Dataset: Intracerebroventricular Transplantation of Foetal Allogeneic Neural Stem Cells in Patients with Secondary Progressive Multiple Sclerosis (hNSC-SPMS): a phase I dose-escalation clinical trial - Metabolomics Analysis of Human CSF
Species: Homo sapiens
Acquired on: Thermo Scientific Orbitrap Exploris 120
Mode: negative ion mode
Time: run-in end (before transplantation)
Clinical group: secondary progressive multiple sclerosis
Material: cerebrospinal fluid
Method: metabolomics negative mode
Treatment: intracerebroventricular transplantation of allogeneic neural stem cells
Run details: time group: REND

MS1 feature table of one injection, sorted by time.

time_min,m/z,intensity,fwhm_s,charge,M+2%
3.13,551.130,7.1e5,2,1,24
3.13,126.905,6.1e5,10,-,-
3.13,521.101,3.7e5,1,1,-
3.13,389.040,2.7e5,1,-,-
3.13,519.104,2.0e5,2,1,-
3.13,767.043,1.1e5,1,1,64
3.13,449.061,7.1e4,2,-,-
3.13,134.047,6.6e4,11,-,-
3.13,140.986,6.5e4,10,-,-
3.13,68.996,3.3e5,29,-,-
3.13,136.863,2.9e5,15,-,-
3.13,512.362,2.1e5,6,-,-
3.13,160.937,1.3e5,2,-,-
3.13,871.143,1.3e5,2,1,88
3.13,599.526,1.1e5,1,-,-
3.13,799.069,1.0e5,2,1,83
3.13,309.174,8.4e4,12,-,-
3.13,119.947,7.1e4,9,-,-
3.13,312.299,6.6e4,3,-,-
3.13,174.887,6.5e4,9,-,-
3.14,658.097,2.0e5,2,1,48
3.14,161.914,1.8e5,5,-,-
3.14,789.592,6.8e4,2,-,-
3.14,179.035,6.7e4,11,-,-
3.14,595.102,1.0e6,2,1,38
3.14,729.626,5.8e5,2,1,15
3.14,510.365,5.7e5,12,-,-
3.14,495.318,3.3e5,2,1,-
3.14,524.112,2.5e5,11,-,-
3.14,561.438,2.4e5,2,1,-
3.14,533.455,2.1e5,2,1,-
3.14,419.152,1.8e5,4,-,-
3.14,441.263,1.2e5,4,-,-
3.14,485.271,1.0e5,5,-,-
3.14,323.220,1.0e5,2,-,-
3.14,167.837,9.3e4,8,-,-
3.14,723.126,9.1e4,2,-,-
3.14,421.148,9.0e4,4,-,-
3.14,807.603,8.2e4,1,-,-
3.14,783.074,7.5e4,2,1,91
3.14,369.259,6.2e4,8,-,-
3.14,631.078,9.4e5,2,1,68
3.14,511.359,7.2e5,11,-,-
3.14,417.341,6.8e5,2,1,-
3.14,511.473,6.7e5,1,1,-
3.14,136.892,6.4e5,4,-,-
3.14,275.054,4.9e5,10,-,-
3.14,337.236,4.7e5,2,1,-
3.14,277.051,1.9e5,5,-,-
3.14,301.238,1.7e5,2,-,-
3.14,717.356,1.5e5,2,1,-
3.14,536.381,1.5e5,6,1,-
3.14,721.128,1.4e5,1,-,-
3.14,313.192,1.4e5,2,-,-
3.14,291.210,1.3e5,1,-,-
3.14,160.937,1.3e5,2,-,-
3.14,342.178,8.5e4,6,-,-
3.14,127.897,6.2e4,8,-,-
3.14,155.866,6.2e4,6,-,-
3.15,126.965,6.2e5,6,-,-
3.15,311.296,2.1e5,4,-,-
3.15,180.034,1.5e5,13,-,-
3.15,919.058,1.1e5,2,-,-
3.15,583.138,7.9e4,5,-,-
3.15,395.151,7.7e4,2,-,-
3.15,158.871,6.6e4,4,-,-
3.15,613.559,6.4e4,4,-,-
3.15,747.098,6.3e4,2,-,-
3.15,789.035,5.7e5,2,1,50
3.15,927.340,3.2e5,1,-,-
3.15,928.341,3.0e5,1,1,28
3.15,882.084,1.2e5,1,1,-
3.15,881.083,9.2e4,3,-,-
3.15,917.060,8.7e4,2,1,-
3.15,119.933,8.3e4,18,-,-
3.16,734.096,1.1e6,2,1,44
3.16,731.121,9.2e5,2,1,41
3.16,717.105,3.2e5,1,1,39
3.16,792.033,1.3e5,2,3,-
3.16,279.164,8.7e4,7,-,-
3.16,954.123,8.3e4,5,1,97
3.16,349.055,7.3e4,10,-,-
3.16,78.919,4.3e5,3,-,-
3.16,221.067,6.6e4,5,-,-
3.17,902.522,8.5e4,9,-,-
3.17,141.017,9.9e5,5,-,-
3.18,115.040,6.9e4,11,-,-
3.18,595.156,1.3e6,3,1,26
3.18,445.085,1.1e6,4,1,19
3.18,893.156,8.9e5,3,1,56
3.18,929.133,7.4e5,3,1,102
3.18,581.140,3.0e5,4,1,-
3.18,956.151,1.5e5,3,1,70
3.18,201.957,1.4e5,11,-,-
3.18,329.288,7.3e4,9,-,-
3.18,817.158,6.8e4,5,-,-
3.18,306.201,6.4e4,5,-,-
3.18,526.109,6.4e4,8,-,-
3.18,89.024,4.1e5,7,-,-
3.18,598.131,3.7e5,4,1,36
3.18,363.252,1.2e5,2,-,-
3.18,393.296,8.8e4,9,-,-
3.18,517.152,7.0e4,3,-,-
3.18,353.200,7.0e4,11,-,-
3.18,365.088,6.4e4,3,-,-
3.18,367.215,6.0e4,5,-,-
3.19,341.174,4.8e5,9,-,-
3.19,595.102,4.3e5,2,1,26
3.19,611.544,3.7e5,2,1,-
3.19,372.066,7.0e4,4,-,-
3.19,745.119,5.0e5,2,1,53
3.19,781.095,4.4e5,2,1,81
3.19,377.237,2.4e5,2,-,-
3.19,655.068,2.0e5,2,1,28
3.19,808.114,1.6e5,1,1,65
3.19,755.641,1.2e5,2,1,-
3.19,535.402,1.0e5,4,-,-
3.19,658.097,9.8e4,3,1,-
3.19,873.143,8.6e4,3,-,-
3.19,92.928,8.5e4,10,-,-
3.20,155.002,4.2e5,2,-,-
3.20,500.089,3.6e5,11,-,-
3.20,351.203,1.3e5,5,-,-
3.20,581.050,1.2e5,2,1,-
3.20,877.509,6.2e4,10,-,-
3.20,641.107,1.2e5,2,1,-
3.20,366.222,1.1e5,4,-,-
3.20,255.088,7.0e4,6,-,-
3.20,130.957,6.2e4,7,-,-
3.20,301.023,6.1e4,5,-,-
3.20,819.157,6.1e4,3,-,-
3.21,631.078,7.7e5,2,1,74
3.21,655.123,4.6e5,2,1,33
3.21,126.936,9.0e4,10,-,-
3.21,160.943,7.7e4,4,-,-
3.21,202.970,6.3e4,3,-,-
3.21,857.093,3.6e5,2,1,93
3.22,343.171,2.5e5,9,-,-
3.22,813.140,1.7e5,2,-,-
3.22,822.117,1.4e5,2,-,-
3.22,256.846,8.6e4,3,-,-
3.22,685.116,2.8e5,3,1,49
3.22,160.937,1.7e5,5,-,-
3.22,806.105,7.5e4,2,-,-
3.22,792.576,7.1e4,7,-,-
3.22,237.099,6.9e4,9,-,-
3.22,172.958,6.0e4,2,-,-
3.23,71.014,6.7e4,10,-,-
3.23,121.016,6.4e4,1,-,-
3.23,474.388,6.2e4,5,-,-
3.23,830.592,6.0e4,5,-,-
3.23,136.892,8.7e5,4,-,-
3.23,701.595,1.5e5,4,-,-
3.23,400.307,1.1e6,2,1,-
3.23,613.541,4.1e5,2,1,-
3.23,533.352,2.4e5,3,1,-
3.23,593.373,2.1e5,6,-,-
3.23,617.482,1.7e5,2,-,-
3.23,641.573,1.1e5,2,-,-
3.23,746.137,1.1e5,2,-,-
3.23,569.329,1.1e5,2,-,-
3.23,614.358,6.7e4,2,-,-
3.24,587.339,3.7e5,2,1,42
3.24,283.264,3.5e5,7,-,-
3.24,639.557,3.2e5,1,1,-
3.24,567.088,2.3e5,2,1,54
3.24,654.102,8.3e4,2,-,-
3.24,420.296,6.9e4,1,-,-
3.24,729.069,1.2e6,2,1,93
3.24,377.004,7.5e5,2,1,25
3.24,509.065,4.1e5,2,-,-
3.24,510.064,2.3e5,1,-,-
3.24,304.964,1.6e5,2,-,-
3.24,477.289,1.0e5,1,-,-
3.24,655.456,8.2e4,2,-,-
3.24,702.597,6.4e4,5,-,-
3.25,657.138,4.8e5,3,1,29
3.25,731.121,2.5e5,2,1,51
3.25,677.549,2.3e5,2,1,46
3.25,539.093,1.8e5,2,-,-
3.25,701.165,1.1e5,2,-,-
3.25,429.213,9.6e4,2,-,-
3.25,511.061,6.6e4,2,-,-
3.25,789.036,6.1e5,1,-,-
3.25,790.036,5.1e5,1,1,34
3.25,135.895,3.3e5,4,-,-
3.25,717.105,2.8e5,2,1,-
3.25,132.900,1.6e5,5,-,-
3.25,820.563,1.3e5,12,-,-
3.25,653.459,1.2e5,3,-,-
3.25,705.097,1.2e5,2,-,-
3.25,795.551,9.1e4,4,-,-
3.25,599.060,9.0e4,2,-,-
3.25,214.859,8.6e4,8,-,-
3.25,113.989,6.2e4,15,-,-
3.26,174.887,8.3e4,2,-,-
3.26,125.900,1.3e5,6,-,-
3.27,99.926,2.7e5,21,-,-
3.27,216.854,5.3e5,26,-,-
3.27,366.269,3.4e5,2,-,-
